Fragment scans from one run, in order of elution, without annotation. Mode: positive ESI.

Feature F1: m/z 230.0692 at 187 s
95.0504=5
105.0341=71
106.0368=9
117.9979=2
145.0177=4
149.0609=25
150.0625=25
151.0599=5
160.9908=3
163.0244=7
179.0014=6
181.0362=3
182.0390=3
197.0114=32
198.0187=5
207.0531=5
212.0963=5
213.8303=2
215.0209=46
216.0266=6
225.0617=6
230.0687=100

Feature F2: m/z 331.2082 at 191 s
84.0691=3
87.0452=3
95.0521=3
105.0326=10
121.0603=4
131.0824=4
137.0980=3
149.0592=91
149.0985=4
150.0645=4
171.0828=6
201.1635=4
211.1016=4
223.0987=4
255.1184=8
267.0412=3
296.0926=4
296.1973=3
315.1161=4
329.1496=14
329.1928=11
331.2071=100

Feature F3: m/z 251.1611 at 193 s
99.0441=1
139.0354=1
142.0487=1
150.0621=2
151.0766=2
162.0540=1
173.9621=1
178.0329=1
188.0730=1
188.1473=1
190.0625=2
194.0710=1
201.0594=2
209.0625=1
211.0649=3
217.0303=1
217.0644=1
219.0420=1
223.1316=2
233.1458=2
243.0808=2
251.1607=100

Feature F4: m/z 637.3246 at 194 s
211.1260=12
215.0231=8
271.1463=7
285.1654=9
287.0971=6
319.1554=9
321.1351=8
321.1672=6
323.1395=8
323.1836=10
324.1420=7
337.1056=17
343.1634=72
344.1733=100
345.1743=20
378.1233=7
469.2330=9
484.2676=7
500.1850=7
505.2310=7
512.2452=14
637.3242=75

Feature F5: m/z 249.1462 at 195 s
108.0852=6
116.0329=10
153.0953=6
168.9901=5
175.0680=7
176.1146=9
179.0777=8
191.1023=5
195.1005=7
212.0672=10
215.1710=5
227.1354=4
233.1565=4
249.1459=100

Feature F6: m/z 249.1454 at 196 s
90.9753=3
93.0682=4
106.0345=3
124.0492=3
125.0690=3
148.9409=5
165.0527=4
178.9438=4
189.0941=7
191.1030=5
196.9933=3
197.0106=4
206.1257=4
207.0976=3
207.1221=3
208.1091=4
213.1235=3
215.0215=5
222.2225=2
238.1045=3
240.0909=3
249.1466=100

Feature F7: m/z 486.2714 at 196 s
97.9600=11
117.0684=10
155.0755=10
165.0904=7
180.0568=8
182.0934=15
229.1508=10
233.0826=11
237.1116=8
238.0224=8
329.1772=8
343.1739=24
349.1220=9
349.1478=10
361.1837=100
362.1895=29
385.6514=8
417.1849=8
470.0845=8
483.2083=10
484.2899=16
486.2720=86

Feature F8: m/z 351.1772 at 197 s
136.0765=12
151.0266=10
161.0591=9
191.0556=10
206.0891=21
209.0689=24
221.1235=13
224.1215=10
233.0737=11
235.0944=100
236.0918=29
237.1024=13
271.2010=10
277.1023=30
293.1326=54
293.1687=10
306.0552=10
307.1515=20
330.1590=11
333.1903=20
349.1667=34
349.1961=45

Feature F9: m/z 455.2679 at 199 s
85.0310=9
119.0529=12
133.0991=9
140.0659=9
161.1055=9
164.0734=15
173.1373=9
205.0875=9
216.0961=10
268.0841=15
271.1313=18
304.9607=9
330.1796=100
331.1833=14
361.0241=10
379.0198=10
413.1277=11
420.2125=11
453.1835=19
453.2423=34
453.2848=30
455.2652=93

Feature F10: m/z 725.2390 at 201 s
114.0915=10
130.9170=10
241.0452=10
249.0512=11
254.1030=12
305.1794=11
330.1711=11
337.1156=17
354.1495=10
355.1228=10
363.1649=14
379.2213=11
381.2073=12
405.1324=13
452.0466=10
480.1613=12
542.7730=10
573.2331=11
661.7349=11
692.2789=10
710.3041=11
725.2467=100

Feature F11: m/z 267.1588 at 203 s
98.9812=7
99.0465=10
105.0364=6
150.0174=8
165.1298=6
181.1299=5
205.1372=11
209.0783=6
215.0165=5
223.1524=11
224.0617=9
237.0798=8
245.0201=5
249.1756=6
250.2201=5
255.0151=5
261.1270=12
267.1564=100

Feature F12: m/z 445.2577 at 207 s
161.1319=20
181.0291=8
182.1081=6
186.0848=6
217.1959=6
226.9095=8
233.0793=16
235.0800=9
247.1662=7
255.2173=8
273.2214=9
286.1609=8
302.1194=8
315.0952=7
351.0893=6
352.1580=8
387.2570=6
425.2923=7
428.3094=13
430.3316=100
431.3327=12
443.1850=6

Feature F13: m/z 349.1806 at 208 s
111.0797=26
125.0578=24
173.0663=50
173.1144=40
182.0910=32
202.0773=25
215.1189=61
223.1003=39
224.0685=23
229.1339=38
243.1009=26
255.1061=23
257.1282=100
258.1190=52
282.9845=27
285.0922=27
290.1369=31
303.1326=95
304.1375=25
312.8896=26
318.6684=24
347.2558=38

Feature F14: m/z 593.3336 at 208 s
149.0591=7
211.1235=8
242.1085=8
271.1439=9
285.1567=12
308.1835=9
330.0836=8
337.1020=11
343.1658=81
343.7921=8
344.1708=100
345.1771=17
349.1854=9
362.1652=9
365.1357=13
468.2491=45
469.2437=19
486.1886=9
530.1811=8
590.2368=9
591.2983=21
593.3409=92

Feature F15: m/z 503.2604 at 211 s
84.0815=2
86.0962=3
153.0889=2
159.1136=2
161.1391=2
181.1219=2
203.1390=2
207.0036=2
210.1140=4
236.1251=2
247.1199=2
267.0900=2
279.1921=2
291.1530=2
308.2095=2
318.0836=2
345.1480=2
361.1944=2
447.2359=2
500.2422=3
501.2797=3
503.2633=100

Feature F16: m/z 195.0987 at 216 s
117.0658=6
133.0790=6
135.0437=22
142.0643=13
149.0482=8
165.0625=6
172.9714=8
175.0750=5
190.9480=4
195.0970=100

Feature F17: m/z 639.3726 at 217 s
245.1245=11
271.1507=10
283.1450=9
285.1600=14
286.1638=14
301.1521=20
303.1969=8
327.1571=8
335.1219=9
335.2004=11
337.1024=12
343.1612=44
344.1425=12
344.1741=39
345.1739=11
450.2406=8
468.2505=76
469.2453=19
593.3340=100
594.3354=47
637.2519=12
639.3799=80

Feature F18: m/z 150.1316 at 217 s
105.0349=24
121.0630=3
122.0243=3
128.9695=3
129.0960=3
134.0605=2
135.1046=16
150.1279=100

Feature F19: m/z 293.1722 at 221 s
123.0792=8
143.0911=8
147.0789=11
172.9877=9
176.1481=10
186.0987=10
190.9718=9
197.0122=9
209.1164=12
229.0754=8
231.0888=9
235.0859=9
243.8532=10
246.2991=11
248.1336=9
249.0377=8
253.1528=10
263.0775=10
277.1839=10
289.0492=8
291.1638=10
293.1682=100

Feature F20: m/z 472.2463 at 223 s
82.9439=9
156.0782=9
162.1383=10
171.0980=8
214.1191=12
235.0796=9
265.1260=9
309.0826=9
325.0996=10
330.1514=8
337.1060=10
345.1376=10
347.1629=19
402.9876=12
412.2299=15
415.3286=7
423.2065=8
424.3868=11
440.1884=7
451.3089=10
470.2341=12
472.2466=100

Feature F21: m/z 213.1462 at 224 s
99.0416=13
100.0540=13
100.0867=10
108.0846=7
124.0762=13
133.0983=6
142.0531=8
149.0549=7
150.0339=6
150.0628=48
155.9523=7
160.1273=11
167.1366=5
177.1577=7
185.1006=9
191.0187=8
194.1351=10
195.1440=7
211.1725=8
213.1479=100

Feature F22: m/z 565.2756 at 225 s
84.0812=3
135.0677=3
205.1235=4
225.0901=3
245.1451=3
251.1584=4
270.1298=3
322.1914=3
325.1938=3
335.1815=7
337.1049=100
337.1572=4
338.1080=30
339.1148=6
345.1662=5
356.1422=3
472.2185=3
509.9764=3
518.8071=5
563.2095=3
563.3131=6
563.3611=12

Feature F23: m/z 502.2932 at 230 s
147.1178=8
194.1071=8
196.0730=8
203.1855=10
210.1046=8
212.0477=9
300.1371=10
317.1485=8
323.2308=8
324.1309=10
345.1477=67
346.1415=15
363.1697=9
366.6851=9
380.3361=9
382.3482=50
383.3495=14
384.3579=10
421.1766=9
468.2071=12
500.1684=8
502.2993=100

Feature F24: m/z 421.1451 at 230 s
85.0643=7
134.9792=9
161.1021=6
162.9748=7
166.7961=6
168.1072=6
172.0394=6
174.0694=7
195.1037=7
198.9845=7
221.1275=7
253.1470=9
256.1884=6
265.0740=7
285.1719=9
317.1802=6
332.1497=12
339.1528=7
387.2567=7
404.2428=9
419.2448=23
421.1457=100

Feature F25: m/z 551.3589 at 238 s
126.0942=3
136.1135=4
166.0894=5
198.1167=3
212.1293=2
215.0172=3
226.1483=3
227.1506=7
228.1593=3
241.1653=4
272.1519=4
299.1773=13
300.1816=24
301.1891=55
302.1921=12
331.0584=3
426.2736=62
427.2766=14
428.2815=3
515.1887=4
549.3442=21
551.3589=100

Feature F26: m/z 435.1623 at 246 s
165.0190=6
175.1093=8
183.1434=6
207.1151=6
210.1363=8
223.0922=5
253.1416=8
256.1439=6
276.2021=6
289.2155=7
319.1452=7
323.0940=6
359.6946=6
363.2608=6
389.2101=7
404.1175=6
432.3422=6
433.1545=6
433.2273=9
433.2534=11
433.2939=8
435.1648=100

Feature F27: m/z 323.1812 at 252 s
112.0710=8
133.0636=12
148.1103=7
149.1300=7
154.0920=7
159.1153=7
165.1019=7
178.9673=13
199.1084=9
209.1501=14
255.0854=9
257.0730=7
260.1710=7
260.2076=8
270.0190=8
277.0941=12
279.1924=9
298.1419=8
301.2588=7
307.1818=7
321.1973=10
323.1820=100

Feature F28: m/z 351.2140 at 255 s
85.1008=4
109.1054=4
138.0595=4
156.0913=3
168.0554=4
177.1595=4
178.8634=5
219.1409=4
225.8958=5
255.1588=4
258.9398=5
279.2308=4
283.1340=5
289.1857=4
297.2260=4
306.2477=4
330.0527=4
331.1906=5
332.2232=4
336.0114=4
349.2007=17
351.2122=100

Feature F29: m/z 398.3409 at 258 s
83.0861=1
128.0687=1
134.1027=1
159.1070=1
167.0742=1
187.1338=1
213.1645=1
233.1474=1
237.1898=1
247.1436=1
253.1029=1
256.9794=1
269.1920=1
281.1841=1
293.1742=1
299.1571=1
333.1730=1
337.0987=2
343.1031=1
363.2079=1
396.3177=1
398.3417=100

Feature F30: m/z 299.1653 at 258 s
93.0693=7
95.0824=10
110.0691=7
131.1020=7
137.0544=10
147.1178=7
160.9899=7
161.0965=10
191.0222=10
209.1526=7
227.1036=8
229.0507=11
235.0836=8
236.1151=7
245.0333=10
252.9810=6
263.2162=7
265.1880=11
277.1134=7
280.0651=8
294.0543=12
299.1635=100

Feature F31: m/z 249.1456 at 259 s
101.0535=5
107.0591=10
133.0953=6
135.9706=7
161.0841=5
173.0099=10
176.0261=7
191.1508=5
217.0701=8
235.1071=9
239.1341=7
247.1270=5
249.1428=100

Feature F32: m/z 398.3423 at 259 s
85.0318=2
109.1031=2
140.0364=2
149.0526=2
155.1028=2
183.1138=2
187.1593=2
201.1360=2
228.2043=1
233.1168=2
239.0889=2
267.0368=1
290.2001=1
297.2389=2
337.0993=3
352.1739=2
357.1797=3
375.1337=2
379.2497=2
381.2837=1
396.3289=3
398.3429=100

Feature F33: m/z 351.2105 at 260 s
93.0673=5
121.1013=7
123.0792=5
155.9837=6
183.0892=8
189.0274=5
189.1156=6
201.0796=5
206.1373=6
235.1291=5
271.2014=6
285.1858=6
292.0964=6
297.1782=6
306.2148=6
315.1589=6
332.1666=6
334.2068=7
334.2927=6
339.1138=13
349.1972=9
351.2146=100

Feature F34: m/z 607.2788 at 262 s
121.0309=13
130.0750=10
187.0065=10
189.1263=11
267.1569=13
291.1656=10
295.1957=9
301.1494=9
337.1025=100
338.1140=20
345.1125=10
351.2169=9
366.1414=10
391.1172=9
393.1954=10
414.1667=13
420.1112=10
516.2286=10
554.0682=12
604.2740=10
605.2762=13
605.3318=15

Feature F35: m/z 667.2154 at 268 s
109.0955=4
163.0752=4
177.1152=4
189.0482=4
189.1138=4
223.1389=4
289.1089=4
337.1053=35
338.1067=10
353.0984=100
354.0708=6
354.0976=24
366.1310=4
383.1987=4
385.2049=4
406.1339=5
466.2050=6
535.2494=4
549.5729=6
569.7419=6
609.3159=4
655.1001=4

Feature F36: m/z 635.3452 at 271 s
153.0931=9
241.1356=12
245.1319=15
299.1383=29
300.1447=9
301.1646=10
306.1181=10
327.1244=10
333.1967=14
337.1051=12
346.1904=13
348.2049=11
365.1405=10
406.2144=13
464.2188=49
465.2247=51
572.2971=15
589.3019=100
590.2977=39
591.3208=12
633.3548=15
635.3508=16

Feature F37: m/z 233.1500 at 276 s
105.0335=12
134.9936=10
145.0162=11
146.9906=10
164.0662=19
189.0788=14
197.0157=15
219.0138=11
233.1479=100

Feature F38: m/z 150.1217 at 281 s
105.0292=33
105.0809=13
128.0093=10
134.0967=26
135.1049=100
144.9612=13

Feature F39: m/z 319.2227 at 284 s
89.0590=9
95.0887=10
109.0654=15
115.0502=7
121.1072=7
150.0651=10
161.0250=14
162.0571=7
165.0931=7
183.0790=6
197.0907=7
205.0424=7
205.1599=9
219.1200=6
235.1614=8
261.1401=6
307.1923=7
309.6617=9
313.9621=8
315.3730=14
317.1613=8
319.2207=100

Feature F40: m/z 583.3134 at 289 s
124.0497=30
135.1183=43
189.1547=32
192.0194=35
221.1454=34
237.0621=39
267.1025=35
267.1519=59
267.1761=38
337.1060=100
347.1938=39
371.2284=39
399.2122=32
409.2061=37
411.1694=33
474.1509=45
534.2968=35
574.7639=34
580.3594=41
580.9575=45
581.2975=37
581.3461=89

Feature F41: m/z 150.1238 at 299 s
105.0310=7
134.0941=2
135.1038=15
136.1088=2
150.1266=100

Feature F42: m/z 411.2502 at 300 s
409.2609=1
411.2499=100

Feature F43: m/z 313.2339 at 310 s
77.0373=3
105.0357=7
109.0989=4
123.0834=4
132.0270=3
133.1045=3
147.9783=4
149.0584=100
153.1325=4
179.1420=6
182.8569=4
183.1402=3
222.0937=3
226.1454=3
268.1519=3
276.1187=5
277.2137=23
279.2260=3
295.2269=51
296.2057=3
296.2322=10
311.2538=3

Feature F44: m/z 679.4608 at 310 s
109.1018=3
136.9235=3
190.1553=3
235.0698=3
241.0728=3
255.0789=3
255.1803=3
335.2192=5
337.1043=30
337.2429=4
338.1077=4
353.2679=3
363.1219=5
365.1381=45
366.1369=10
367.3424=4
393.2251=4
676.3672=6
677.3705=3
677.4336=5
677.5087=4
679.4648=100

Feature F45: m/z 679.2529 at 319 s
151.9828=2
219.2155=2
337.1046=53
338.1061=5
363.2172=2
365.0806=3
365.1348=100
366.1381=20
367.1492=5
427.1062=2
522.3304=3
677.3528=3
677.4417=11

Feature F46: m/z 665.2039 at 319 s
123.0445=4
125.1203=4
149.0632=6
163.0703=4
195.0658=3
226.9639=3
299.1296=3
321.2240=3
327.2299=3
337.1041=100
338.1106=19
339.1130=7
344.1313=4
349.1953=11
351.0784=7
353.0812=25
383.1543=3
389.0921=3
432.2507=3
458.2494=4
663.3628=5
663.4407=7

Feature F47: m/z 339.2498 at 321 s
337.1046=100
339.2506=11

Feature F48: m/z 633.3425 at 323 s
117.0911=5
171.1198=4
190.1180=5
199.1124=4
213.1727=4
262.1745=5
317.0658=4
319.0863=6
319.1835=4
319.2221=15
323.1623=4
337.0550=6
337.1035=100
337.2305=5
338.1045=13
339.1057=5
402.0535=6
543.2007=5
547.6595=4
551.3393=5
585.0676=5
631.2526=6

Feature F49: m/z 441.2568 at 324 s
82.0725=9
97.1050=8
98.9845=32
117.0735=9
124.9889=9
150.0656=9
155.0105=85
173.0194=15
215.1832=8
229.0496=20
251.1784=8
268.2565=10
269.2450=10
299.2579=100
300.2615=53
371.2116=10
379.2241=9
418.9430=8
422.2673=25
423.2698=7
439.2719=18
439.3602=9

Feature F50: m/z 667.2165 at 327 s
145.0501=4
227.1150=4
233.0750=5
337.0471=6
337.1049=100
337.2387=6
338.1108=18
339.2486=5
340.2545=6
353.0981=12
355.2169=6
372.2284=5
373.2270=9
391.2415=4
526.1430=5
562.3963=4
646.2167=4
650.2180=9
651.2180=7
664.3245=5
664.4426=6
665.4641=13

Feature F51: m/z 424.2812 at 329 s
84.0821=6
95.0874=7
97.0645=6
126.0605=12
133.0825=6
155.0050=6
203.1425=6
207.1305=6
251.9252=8
252.2698=40
253.2720=18
254.2261=6
270.1917=11
270.2809=25
295.9319=8
354.6619=7
360.1341=8
402.7553=9
405.3026=7
406.2674=10
407.2740=7
424.2843=100

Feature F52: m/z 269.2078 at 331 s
119.0346=7
141.1256=6
142.9416=6
150.9773=7
195.1331=6
219.1395=7
241.1325=6
257.0939=7
266.0158=5
269.2061=100

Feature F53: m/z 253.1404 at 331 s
97.0991=3
125.0588=3
137.1315=3
151.0724=4
151.9194=4
154.9433=2
190.9569=3
201.1279=4
207.1356=3
221.0310=4
227.7761=3
236.2344=2
251.1208=4
253.1400=100

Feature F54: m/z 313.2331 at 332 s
105.0341=6
109.0981=2
137.0933=2
141.1252=3
149.0584=50
150.0665=4
175.0957=2
216.1136=3
228.9328=2
233.2373=2
237.1146=2
241.0768=2
253.1413=4
254.1394=3
279.2346=7
282.0871=2
293.2127=2
293.2412=2
295.2286=2
296.2979=2
297.2362=2
313.2343=100

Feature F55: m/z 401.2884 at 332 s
81.0697=3
109.0662=6
127.0722=3
131.0889=3
141.1268=3
142.9462=2
149.0589=6
162.0055=3
175.1541=3
229.0997=3
231.0476=2
257.2267=3
277.1414=3
294.1890=3
313.2347=4
345.1343=4
356.7061=3
358.1556=3
381.3103=4
384.2111=3
399.3049=7
401.2857=100

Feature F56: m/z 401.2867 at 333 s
109.1001=3
115.0332=4
116.0446=4
133.0825=3
147.0410=3
150.0584=3
159.1166=3
167.0656=4
232.1206=3
249.1065=3
252.0533=3
258.2441=4
261.1057=5
307.2312=3
339.1070=3
351.1434=3
354.1870=4
370.2220=5
383.2579=3
385.3434=3
399.3141=6
401.2874=100

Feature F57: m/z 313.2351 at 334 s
105.0304=4
109.0994=2
111.0414=1
111.0813=1
124.1164=1
141.1251=1
149.0588=46
149.1154=2
247.2052=1
247.2436=1
251.1633=2
271.1445=1
277.2178=2
279.2321=3
282.1642=2
283.1799=2
293.2118=2
294.2070=2
295.2280=3
297.2472=2
311.2486=2
313.2335=100

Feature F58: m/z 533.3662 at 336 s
155.1040=2
182.0733=2
249.1420=2
259.1701=4
274.1884=2
282.2396=2
298.1177=2
337.2383=2
342.0846=2
345.1620=2
396.7973=2
414.9446=2
443.1680=2
465.2185=2
483.3123=2
491.1485=2
493.6843=2
520.6358=2
530.4047=2
531.2956=5
531.3475=13
533.3666=100

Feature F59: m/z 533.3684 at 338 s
87.0247=2
95.0084=2
111.0799=4
210.1187=3
275.2068=2
289.0983=2
324.9595=3
337.1068=2
341.2230=2
350.1703=2
351.1614=3
365.1463=3
385.1139=2
434.2829=2
450.1965=3
457.2536=2
513.3392=2
515.3609=4
530.3429=2
531.2842=6
531.3614=12
533.3696=100

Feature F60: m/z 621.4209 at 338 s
82.0702=4
90.0649=4
97.0298=5
171.1139=5
199.1006=5
207.1396=4
276.2068=5
295.2264=5
309.1319=5
311.1674=4
337.2465=4
387.1809=4
441.3556=4
481.0805=4
535.4147=5
588.4254=5
606.4540=5
617.5199=4
618.3651=4
619.3428=10
619.4117=7
621.4191=100

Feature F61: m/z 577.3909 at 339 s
121.0667=4
146.0569=4
205.1204=4
217.1522=6
233.0711=4
234.0759=4
260.1345=4
261.0979=4
266.1357=4
275.2759=4
277.1865=5
277.2227=4
337.1021=20
338.1053=9
365.1282=7
365.2323=4
407.9836=5
476.3178=5
541.5433=4
575.3265=10
575.3960=20
577.3931=100

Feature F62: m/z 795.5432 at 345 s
117.0915=4
149.1021=6
189.1207=4
200.0215=5
231.0946=4
233.0708=4
335.2933=4
337.0906=4
365.1346=4
387.2967=4
437.1311=4
457.0647=4
475.2872=4
485.1314=4
495.8244=6
573.3530=4
595.8164=4
600.8399=5
727.2309=6
741.3759=5
793.4608=10
795.5484=100

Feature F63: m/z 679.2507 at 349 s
337.1032=100
338.1066=17
339.1092=3
365.1353=57
366.1411=14

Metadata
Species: Homo sapiens
Mass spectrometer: maXis
Material: feces
Data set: Danone fermentation study
